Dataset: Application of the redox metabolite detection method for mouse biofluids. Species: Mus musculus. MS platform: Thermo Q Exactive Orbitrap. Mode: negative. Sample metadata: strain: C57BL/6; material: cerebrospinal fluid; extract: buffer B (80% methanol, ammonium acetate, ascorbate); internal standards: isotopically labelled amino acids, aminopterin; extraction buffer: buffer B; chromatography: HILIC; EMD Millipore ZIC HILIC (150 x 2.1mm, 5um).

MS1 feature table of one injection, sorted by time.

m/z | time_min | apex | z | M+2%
116.035 | 8.24 | 4.4e4 | - | -
220.147 | 8.24 | 4.1e4 | - | -
254.221 | 8.24 | 3.7e4 | - | -
72.993 | 8.24 | 3.3e4 | - | -
327.058 | 8.24 | 3.2e4 | - | -
234.159 | 8.24 | 2.7e4 | - | -
329.063 | 8.24 | 2.6e4 | - | -
350.997 | 8.24 | 2.3e4 | - | -
466.926 | 8.26 | 2.5e4 | - | -
190.988 | 8.27 | 3.9e4 | - | -
315.058 | 8.27 | 2.7e4 | - | -
240.004 | 8.27 | 2.6e4 | - | -
92.026 | 8.27 | 2.2e4 | - | -
171.103 | 8.29 | 1.1e5 | - | -
172.143 | 8.29 | 4.2e4 | - | -
125.900 | 8.29 | 3.1e4 | - | -
372.991 | 8.29 | 2.6e4 | - | -
323.061 | 8.29 | 2.4e4 | - | -
334.992 | 8.31 | 7.9e4 | - | -
358.043 | 8.31 | 2.2e4 | - | -
325.095 | 8.32 | 2.3e5 | 1 | -
157.012 | 8.32 | 1.7e5 | - | -
135.037 | 8.32 | 1.0e5 | - | -
214.971 | 8.32 | 7.9e4 | - | -
316.982 | 8.32 | 7.1e4 | - | -
324.099 | 8.32 | 5.3e4 | - | -
214.000 | 8.32 | 3.3e4 | - | -
216.968 | 8.32 | 3.2e4 | - | -
212.003 | 8.32 | 3.2e4 | - | -
308.996 | 8.32 | 2.7e4 | - | -
105.056 | 8.32 | 2.3e4 | - | -
247.046 | 8.34 | 4.0e4 | - | -
217.049 | 8.34 | 1.3e5 | - | -
96.978 | 8.34 | 9.8e4 | - | -
197.004 | 8.34 | 7.7e4 | - | -
154.088 | 8.34 | 3.6e4 | - | -
254.963 | 8.34 | 3.4e4 | - | -
122.033 | 8.34 | 3.1e4 | - | -
199.098 | 8.34 | 2.9e4 | - | -
119.050 | 8.34 | 2.8e4 | - | -
157.051 | 8.34 | 2.7e4 | - | -
386.973 | 8.34 | 2.6e4 | - | -
330.920 | 8.34 | 2.1e4 | - | -
337.013 | 8.36 | 2.3e4 | - | -
111.009 | 8.37 | 1.2e5 | - | -
219.046 | 8.37 | 5.8e4 | - | -
127.004 | 8.37 | 5.4e4 | - | -
210.932 | 8.37 | 4.3e4 | - | -
198.955 | 8.37 | 3.7e4 | - | -
333.995 | 8.37 | 2.7e4 | - | -
223.077 | 8.37 | 2.2e4 | - | -
230.067 | 8.37 | 2.2e4 | - | -
167.038 | 8.37 | 2.2e4 | - | -
306.986 | 8.39 | 1.9e5 | 1 | 10
100.986 | 8.39 | 2.0e5 | - | -
249.042 | 8.39 | 1.6e5 | 1 | -
220.008 | 8.39 | 1.5e5 | - | -
257.982 | 8.39 | 1.3e5 | - | -
124.991 | 8.39 | 8.3e4 | - | -
86.000 | 8.39 | 6.3e4 | - | -
122.968 | 8.39 | 6.3e4 | - | -
169.014 | 8.39 | 6.2e4 | - | -
327.036 | 8.39 | 4.7e4 | - | -
298.943 | 8.39 | 4.5e4 | - | -
200.020 | 8.39 | 4.5e4 | - | -
331.029 | 8.39 | 4.3e4 | - | -
324.058 | 8.39 | 4.1e4 | - | -
248.046 | 8.39 | 3.9e4 | - | -
140.978 | 8.39 | 3.5e4 | - | -
228.994 | 8.39 | 3.5e4 | - | -
219.012 | 8.39 | 3.4e4 | - | -
111.045 | 8.39 | 3.4e4 | - | -
180.926 | 8.39 | 3.1e4 | - | -
307.048 | 8.39 | 3.1e4 | - | -
211.025 | 8.39 | 3.0e4 | - | -
124.040 | 8.39 | 2.9e4 | - | -
355.031 | 8.39 | 2.8e4 | - | -
269.078 | 8.39 | 2.6e4 | - | -
159.103 | 8.39 | 2.5e4 | - | -
149.995 | 8.39 | 2.3e4 | - | -
302.969 | 8.39 | 2.2e4 | - | -
169.098 | 8.39 | 2.2e4 | - | -
262.976 | 8.41 | 4.6e4 | - | -
174.041 | 8.42 | 7.0e4 | - | -
185.013 | 8.42 | 5.7e4 | - | -
135.045 | 8.42 | 4.8e4 | - | -
168.836 | 8.42 | 3.1e4 | - | -
203.054 | 8.42 | 3.0e4 | - | -
91.040 | 8.42 | 2.9e4 | - | -
170.833 | 8.42 | 2.7e4 | - | -
208.935 | 8.44 | 1.1e5 | - | -
188.940 | 8.44 | 5.7e4 | - | -
290.088 | 8.44 | 5.4e4 | - | -
162.960 | 8.44 | 4.1e4 | - | -
286.912 | 8.44 | 3.1e4 | - | -
136.974 | 8.44 | 3.0e4 | - | -
112.999 | 8.44 | 2.4e4 | - | -
134.048 | 8.47 | 5.2e4 | - | -
245.043 | 8.47 | 4.8e4 | - | -
156.943 | 8.47 | 4.1e4 | - | -
224.083 | 8.47 | 4.0e4 | - | -
125.900 | 8.47 | 3.7e4 | - | -
159.066 | 8.47 | 3.7e4 | - | -
199.134 | 8.47 | 2.7e4 | - | -
180.958 | 8.47 | 2.6e4 | - | -
204.913 | 8.47 | 2.4e4 | - | -
258.921 | 8.47 | 2.4e4 | - | -
194.083 | 8.47 | 2.2e4 | - | -
172.831 | 8.47 | 2.2e4 | - | -
228.932 | 8.49 | 4.9e4 | - | -
375.115 | 8.49 | 6.3e4 | 1 | -
124.988 | 8.49 | 4.2e4 | - | -
156.030 | 8.49 | 2.6e4 | - | -
178.096 | 8.49 | 2.4e4 | - | -
126.020 | 8.49 | 2.3e4 | - | -
107.050 | 8.49 | 2.3e4 | - | -
206.950 | 8.52 | 4.4e4 | - | -
222.915 | 8.52 | 2.8e4 | - | -
114.936 | 8.52 | 2.3e4 | - | -
229.034 | 8.52 | 2.3e4 | - | -
223.997 | 8.52 | 2.2e4 | - | -
96.978 | 8.54 | 1.1e5 | - | -
118.051 | 8.57 | 2.1e5 | - | -
147.030 | 8.57 | 1.9e5 | - | -
143.035 | 8.57 | 1.6e5 | - | -
119.035 | 8.57 | 1.2e5 | - | -
239.077 | 8.57 | 4.4e4 | - | -
169.124 | 8.57 | 3.0e4 | - | -
260.980 | 8.57 | 2.8e4 | - | -
141.031 | 8.57 | 2.7e4 | - | -
350.074 | 8.59 | 3.5e4 | - | -
275.054 | 8.59 | 1.7e5 | - | -
166.054 | 8.59 | 1.5e5 | - | -
228.999 | 8.59 | 1.2e5 | 1 | -
99.009 | 8.59 | 1.2e5 | - | -
201.052 | 8.59 | 9.2e4 | - | -
249.043 | 8.59 | 8.5e4 | - | -
127.004 | 8.59 | 5.5e4 | - | -
124.992 | 8.59 | 4.8e4 | - | -
83.014 | 8.59 | 3.9e4 | - | -
298.047 | 8.59 | 3.3e4 | - | -
94.977 | 8.59 | 2.4e4 | - | -
366.058 | 8.59 | 2.3e4 | - | -
248.046 | 8.59 | 2.2e4 | - | -
297.244 | 8.59 | 2.2e4 | - | -
316.097 | 8.59 | 2.1e4 | - | -
153.020 | 8.62 | 1.1e5 | - | -
343.031 | 8.62 | 8.5e4 | - | -
277.051 | 8.62 | 7.3e4 | - | -
330.081 | 8.62 | 5.4e4 | - | -
119.050 | 8.62 | 3.2e4 | - | -
187.061 | 8.62 | 2.8e4 | - | -
170.046 | 8.62 | 2.5e4 | - | -
238.128 | 8.62 | 2.4e4 | - | -
93.035 | 8.64 | 1.1e5 | - | -
215.043 | 8.64 | 4.3e4 | - | -
103.040 | 8.64 | 3.6e4 | - | -
427.127 | 8.64 | 3.5e4 | - | -
212.003 | 8.64 | 2.7e4 | - | -
121.041 | 8.64 | 2.5e4 | - | -
227.020 | 8.64 | 2.3e4 | - | -
115.040 | 8.67 | 1.3e5 | - | -
73.030 | 8.67 | 9.5e4 | - | -
215.020 | 8.67 | 6.8e4 | - | -
102.056 | 8.67 | 4.4e4 | - | -
123.057 | 8.67 | 2.8e4 | - | -
261.025 | 8.67 | 2.7e4 | - | -
295.008 | 8.67 | 2.4e4 | - | -
96.978 | 8.69 | 1.1e5 | - | -
129.056 | 8.69 | 9.7e4 | - | -
439.149 | 8.69 | 9.0e4 | 1 | -
74.025 | 8.69 | 3.7e4 | - | -
179.989 | 8.69 | 3.3e4 | - | -
150.002 | 8.69 | 3.3e4 | - | -
111.020 | 8.69 | 3.1e4 | - | -
211.002 | 8.69 | 2.8e4 | - | -
219.071 | 8.69 | 2.7e4 | - | -
93.019 | 8.69 | 2.5e4 | - | -
298.115 | 8.72 | 2.3e5 | 1 | -
291.036 | 8.72 | 4.9e4 | - | -
127.004 | 8.72 | 4.1e4 | - | -
135.945 | 8.72 | 3.1e4 | - | -
200.054 | 8.72 | 2.3e4 | - | -
332.063 | 8.74 | 2.2e4 | - | -
132.868 | 8.74 | 1.7e5 | - | -
249.042 | 8.74 | 1.5e5 | - | -
113.036 | 8.74 | 1.4e5 | - | -
315.094 | 8.74 | 1.3e5 | - | -
111.009 | 8.74 | 1.3e5 | - | -
124.991 | 8.74 | 1.0e5 | - | -
293.049 | 8.74 | 8.0e4 | - | -
200.020 | 8.74 | 7.7e4 | - | -
313.024 | 8.74 | 7.4e4 | - | -
157.014 | 8.74 | 6.8e4 | - | -
245.030 | 8.74 | 6.5e4 | - | -
86.000 | 8.74 | 5.7e4 | - | -
353.090 | 8.74 | 4.7e4 | - | -
207.003 | 8.74 | 4.0e4 | - | -
327.036 | 8.74 | 4.0e4 | - | -
260.980 | 8.74 | 3.7e4 | - | -
